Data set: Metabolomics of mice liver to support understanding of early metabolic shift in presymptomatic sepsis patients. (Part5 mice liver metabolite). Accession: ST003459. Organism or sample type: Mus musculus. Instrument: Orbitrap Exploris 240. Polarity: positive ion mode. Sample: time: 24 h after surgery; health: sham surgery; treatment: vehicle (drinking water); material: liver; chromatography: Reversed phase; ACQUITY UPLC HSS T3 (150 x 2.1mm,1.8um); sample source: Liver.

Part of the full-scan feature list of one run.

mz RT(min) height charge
631.817 6.85 4.3e5 2
232.154 6.85 3.1e5 -
803.732 6.85 2.3e5 -
569.986 6.85 2.0e5 3
600.350 6.85 1.3e5 -
534.350 6.85 1.1e5 -
154.123 6.85 1.0e5 -
600.100 6.85 9.1e4 -
801.437 6.85 8.0e4 -
515.737 6.86 6.2e5 2
664.303 6.86 5.2e5 2
526.728 6.86 3.0e5 -
668.113 6.86 2.0e5 -
722.926 6.86 1.0e5 -
136.022 6.86 1.0e5 -
155.107 6.87 9.4e5 1
194.115 6.87 7.2e5 -
514.335 6.87 7.1e5 -
652.412 6.87 5.5e5 -
173.117 6.87 5.1e5 -
571.356 6.87 4.5e5 -
320.161 6.87 4.3e5 -
109.101 6.87 4.2e5 -
623.317 6.87 3.6e5 -
335.223 6.87 1.7e5 -
703.392 6.87 1.7e5 -
741.426 6.87 1.7e5 -
472.313 6.87 1.6e5 -
350.207 6.87 1.4e5 -
708.068 6.87 1.4e5 -
187.133 6.87 1.3e5 -
521.239 6.87 1.3e5 -
489.315 6.87 1.2e5 -
137.096 6.87 9.5e4 -
809.414 6.87 8.9e4 3
333.300 6.87 7.9e4 -
326.709 6.88 3.7e5 -
741.859 6.88 2.3e5 2
435.215 6.88 2.2e5 -
608.070 6.88 2.0e5 -
372.259 6.88 1.6e5 -
413.276 6.88 1.4e5 -
149.023 6.88 1.1e5 -
287.148 6.88 9.9e4 -
582.659 6.89 8.6e5 3
359.229 6.89 5.6e5 -
757.144 6.89 3.7e5 -
95.086 6.89 3.6e5 -
443.287 6.89 3.3e5 -
594.807 6.89 3.2e5 -
781.092 6.89 2.7e5 -
718.722 6.89 2.5e5 3
761.423 6.89 2.1e5 -
364.224 6.89 2.0e5 -
780.980 6.89 1.9e5 3
780.865 6.89 1.5e5 3
878.476 6.89 1.4e5 -
878.858 6.89 1.4e5 -
571.320 6.89 1.3e5 -
456.718 6.91 8.7e5 2
140.107 6.91 3.5e5 -
756.898 6.91 3.4e5 2
241.068 6.91 3.1e5 -
613.362 6.91 2.5e5 -
696.869 6.91 2.3e5 2
756.395 6.91 2.0e5 -
708.714 6.91 2.0e5 3
741.572 6.91 1.4e5 -
316.223 6.91 1.4e5 -
113.096 6.91 1.1e5 -
309.181 6.92 6.3e5 -
456.282 6.92 5.2e5 -
173.081 6.92 5.1e5 -
696.438 6.92 3.9e5 -
357.236 6.92 3.7e5 -
348.722 6.92 3.6e5 -
234.134 6.92 3.2e5 -
331.163 6.92 2.8e5 -
237.170 6.92 1.1e5 -
836.253 6.92 9.0e4 -
318.181 6.93 9.1e5 -
146.118 6.93 7.4e5 -
785.087 6.93 6.5e5 -
785.423 6.93 4.2e5 -
463.726 6.93 3.9e5 2
624.348 6.93 1.1e5 -
374.229 6.93 9.9e4 -
208.133 6.93 8.6e4 -
530.301 6.94 7.2e5 -
537.293 6.94 6.2e5 2
298.163 6.94 2.9e5 -
831.459 6.94 2.4e5 3
666.050 6.94 2.2e5 -
498.804 6.94 2.0e5 -
343.165 6.94 1.8e5 -
408.251 6.94 1.5e5 -
832.463 6.94 1.5e5 -
503.228 6.94 1.4e5 -
87.044 6.94 1.2e5 -
332.218 6.94 8.4e4 -
629.301 6.95 7.9e5 2
540.213 6.95 7.3e5 -
539.645 6.95 6.6e5 3
379.249 6.95 5.8e5 -
733.419 6.95 5.5e5 3
294.179 6.95 4.6e5 -
808.963 6.95 4.4e5 -
227.175 6.95 3.8e5 -
594.016 6.95 3.1e5 -
272.197 6.95 2.7e5 -
360.213 6.95 2.5e5 -
370.736 6.95 2.4e5 2
586.322 6.95 1.5e5 -
102.128 6.95 1.0e5 -
768.953 6.96 3.4e5 -
115.075 6.96 3.0e5 -
769.203 6.96 2.6e5 -
933.228 6.96 2.5e5 -
225.110 6.96 1.0e5 -
798.665 6.96 9.7e4 -
301.152 6.97 9.8e5 -
180.102 6.97 3.7e5 -
453.344 6.97 3.3e5 -
933.524 6.97 2.2e5 -
933.466 6.97 2.1e5 -
933.289 6.97 2.0e5 -
415.292 6.97 1.5e5 -
934.760 6.97 1.4e5 -
401.262 6.98 7.5e5 2
435.240 6.98 4.9e5 -
197.117 6.98 3.9e5 -
933.407 6.98 2.4e5 -
281.196 6.98 1.4e5 -
538.296 6.98 1.3e5 -
763.172 6.99 8.8e5 -
763.556 6.99 8.3e5 -
901.928 6.99 7.8e5 -
827.184 6.99 7.3e5 -
708.732 6.99 6.4e5 -
826.603 6.99 6.3e5 2
709.018 6.99 5.8e5 -
902.201 6.99 5.7e5 -
708.947 6.99 5.0e5 -
708.804 6.99 4.7e5 -
708.874 6.99 4.6e5 -
902.293 6.99 4.6e5 -
901.748 6.99 4.3e5 -
828.683 6.99 4.2e5 -
763.787 6.99 4.0e5 -
767.473 6.99 3.7e5 -
763.709 6.99 3.7e5 -
618.888 6.99 3.4e5 -
767.628 6.99 3.4e5 -
763.864 6.99 3.2e5 -
901.658 6.99 3.0e5 -
765.094 6.99 3.0e5 -
765.017 6.99 2.9e5 -
724.423 6.99 2.8e5 -
215.128 6.99 2.6e5 -
237.110 6.99 2.5e5 -
827.431 6.99 2.5e5 -
708.661 6.99 2.4e5 2
767.394 6.99 2.1e5 -
724.172 6.99 1.5e5 -
903.835 6.99 1.5e5 -
666.378 6.99 1.4e5 -
232.154 6.99 1.3e5 -
127.112 6.99 1.2e5 -
193.121 6.99 1.0e5 -
901.838 7.01 8.8e5 -
823.795 7.01 8.8e5 3
902.109 7.01 8.5e5 -
902.019 7.01 7.0e5 -
763.633 7.01 6.3e5 -
763.096 7.01 5.2e5 -
299.110 7.01 4.9e5 -
344.254 7.01 4.8e5 -
827.267 7.01 4.8e5 -
709.089 7.01 3.9e5 -
902.384 7.01 3.2e5 -
252.207 7.01 3.1e5 -
902.473 7.01 2.9e5 -
195.099 7.01 2.5e5 -
831.345 7.01 2.2e5 -
426.213 7.01 2.0e5 -
831.259 7.01 2.0e5 -
828.516 7.01 1.9e5 3
623.845 7.01 1.5e5 -
366.237 7.01 1.5e5 -
452.278 7.01 1.2e5 -
140.107 7.01 1.1e5 -
789.431 7.01 8.6e4 -
783.685 7.02 8.0e5 -
318.181 7.02 7.5e5 -
423.275 7.02 7.4e5 2
627.149 7.02 5.0e5 -
227.212 7.02 5.0e5 -
627.350 7.02 4.5e5 -
783.435 7.02 3.9e5 1
784.187 7.02 3.6e5 -
627.551 7.02 3.0e5 -
197.078 7.02 2.0e5 -
522.792 7.02 1.8e5 -
627.751 7.02 1.7e5 -
626.393 7.02 1.7e5 -
157.086 7.02 1.1e5 -
563.809 7.03 6.9e5 2
783.936 7.03 6.7e5 -
626.949 7.03 3.8e5 -
762.416 7.03 3.3e5 3
116.107 7.03 1.8e5 -
769.165 7.03 1.3e5 -
249.170 7.03 8.3e4 -
72.044 7.03 8.1e4 -
231.159 7.03 8.0e4 -
445.288 7.04 9.4e5 2
787.189 7.04 6.9e5 2
787.440 7.04 6.4e5 -
630.153 7.04 5.7e5 -
629.953 7.04 5.5e5 -
847.451 7.04 4.6e5 3
299.140 7.04 4.4e5 -
630.353 7.04 3.8e5 -
786.939 7.04 3.6e5 1
629.752 7.04 3.5e5 -
212.176 7.04 2.6e5 -
525.128 7.04 1.9e5 -
663.325 7.04 1.8e5 -
525.294 7.04 1.6e5 -
630.554 7.04 1.5e5 -
143.118 7.04 9.2e4 -
593.087 7.05 6.5e5 -
790.449 7.05 4.2e5 3
592.836 7.05 4.1e5 2
158.118 7.05 2.5e5 -
111.117 7.05 2.2e5 -
213.110 7.05 2.2e5 -
69.070 7.05 1.7e5 -
271.115 7.05 1.1e5 -
221.138 7.05 7.8e4 -
467.302 7.06 8.2e5 2
203.121 7.06 6.9e5 -
364.233 7.06 4.3e5 -
707.638 7.06 2.6e5 2
707.389 7.06 2.3e5 2
141.091 7.06 1.9e5 -
311.142 7.07 4.6e5 -
453.344 7.07 4.0e5 -
325.222 7.07 3.3e5 -
123.080 7.07 1.8e5 -
723.394 7.07 1.6e5 -
201.112 7.07 8.8e4 -
489.315 7.08 8.9e5 2
822.235 7.08 7.9e5 1
658.591 7.08 7.6e5 -
657.990 7.08 5.9e5 -
376.226 7.08 4.8e5 1
658.792 7.08 2.8e5 -
769.243 7.08 2.8e5 -
769.062 7.08 2.7e5 -
706.308 7.08 2.6e5 -
846.165 7.08 2.5e5 -
846.368 7.08 2.3e5 1
832.721 7.08 2.0e5 -
705.224 7.08 1.9e5 -
449.276 7.08 1.4e5 -
845.764 7.08 1.4e5 2
836.465 7.08 1.2e5 -
398.209 7.08 1.2e5 -
128.071 7.08 1.0e5 -
205.988 7.08 8.5e4 -
770.517 7.09 6.3e5 -
506.830 7.09 6.2e5 -
770.609 7.09 5.1e5 -
770.335 7.09 4.1e5 -
633.232 7.09 4.1e5 -
616.388 7.09 3.9e5 3
769.152 7.09 3.5e5 -
770.700 7.09 3.4e5 -
846.067 7.09 3.3e5 -
146.118 7.09 3.3e5 -
769.335 7.09 3.2e5 -
812.941 7.09 3.0e5 -
847.569 7.09 2.8e5 -
611.250 7.09 2.7e5 -
847.471 7.09 2.6e5 -
706.559 7.09 2.6e5 -
86.096 7.09 2.2e5 -
847.667 7.09 1.9e5 -
770.788 7.09 1.9e5 -
694.640 7.09 1.7e5 -
939.960 7.09 1.6e5 -
756.420 7.09 1.6e5 -
621.060 7.09 1.5e5 3
870.668 7.09 1.1e5 -
471.258 7.09 1.1e5 -
694.387 7.09 1.0e5 -
121.101 7.09 9.1e4 -
511.328 7.11 8.0e5 2
473.280 7.11 7.3e5 -
88.021 7.11 7.0e5 -
770.425 7.11 4.8e5 -
856.064 7.11 4.5e5 3
167.107 7.11 4.0e5 -
285.131 7.11 3.1e5 -
847.266 7.11 3.0e5 -
706.392 7.11 2.6e5 2
870.065 7.11 2.2e5 -
207.099 7.11 1.8e5 -
939.846 7.11 1.6e5 -
386.275 7.11 1.3e5 -
139.112 7.11 1.1e5 -
159.982 7.11 1.0e5 -
719.050 7.12 5.8e5 3
753.411 7.12 5.5e5 1
845.865 7.12 2.8e5 -
306.155 7.12 2.5e5 -
343.136 7.12 2.2e5 -
748.384 7.12 1.9e5 -
141.102 7.12 1.0e5 -
533.341 7.13 8.0e5 2
717.761 7.13 7.8e5 2
717.594 7.13 7.6e5 3
718.096 7.13 4.7e5 -
565.272 7.13 3.8e5 -
88.076 7.13 3.8e5 -
845.964 7.13 3.1e5 -
717.426 7.13 2.6e5 -
860.712 7.13 2.6e5 -
758.274 7.13 2.0e5 -
838.454 7.13 1.4e5 -
308.900 7.13 1.3e5 -
219.138 7.14 8.1e5 -
335.134 7.14 5.3e5 -
229.143 7.14 4.6e5 -
861.113 7.14 4.3e5 -
301.162 7.14 4.0e5 -
277.141 7.14 2.5e5 -
764.405 7.14 1.6e5 -
229.227 7.15 9.8e5 -
555.354 7.15 7.2e5 -
366.176 7.15 5.4e5 -
373.090 7.15 5.3e5 -
752.073 7.15 3.7e5 -
241.141 7.15 3.2e5 -
169.122 7.15 3.1e5 -
269.136 7.15 2.1e5 -
158.027 7.15 1.9e5 -
128.107 7.15 1.8e5 -
116.986 7.15 1.6e5 -
130.963 7.15 1.1e5 -
750.294 7.16 1.0e6 -
764.745 7.16 1.0e6 -
750.406 7.16 1.0e6 -
675.467 7.16 9.4e5 -
675.667 7.16 8.4e5 -
577.367 7.16 7.3e5 -
675.366 7.16 7.0e5 2
688.571 7.16 6.8e5 -
750.629 7.16 6.7e5 -
675.266 7.16 5.8e5 2
764.633 7.16 5.7e5 3
688.672 7.16 5.7e5 -
764.521 7.16 5.6e5 3
750.740 7.16 5.4e5 -
844.079 7.16 5.0e5 -
750.184 7.16 4.9e5 -
751.962 7.16 4.6e5 -
843.958 7.16 3.9e5 1
750.851 7.16 3.8e5 -
716.499 7.16 3.2e5 3
860.336 7.16 3.1e5 -
688.171 7.16 2.9e5 -
676.767 7.16 2.4e5 -
752.850 7.16 2.4e5 -
645.049 7.16 2.3e5 -
186.149 7.16 2.3e5 -
81.070 7.16 1.6e5 -
677.665 7.16 1.6e5 -
168.138 7.16 1.6e5 -
113.096 7.16 1.3e5 -
688.371 7.17 9.0e5 -
688.471 7.17 8.4e5 -
716.610 7.17 7.8e5 -
716.720 7.17 7.0e5 -
675.566 7.17 6.5e5 -
688.271 7.17 5.3e5 -
223.130 7.17 4.2e5 -
806.059 7.17 4.2e5 -
107.085 7.17 4.0e5 -
777.422 7.17 3.7e5 -
806.311 7.17 3.7e5 -
702.381 7.17 3.5e5 -
702.491 7.17 3.5e5 -
806.437 7.17 3.4e5 -
645.149 7.17 3.3e5 -
321.131 7.17 3.2e5 -
645.249 7.17 3.1e5 -
645.350 7.17 2.4e5 -
163.075 7.17 2.4e5 -
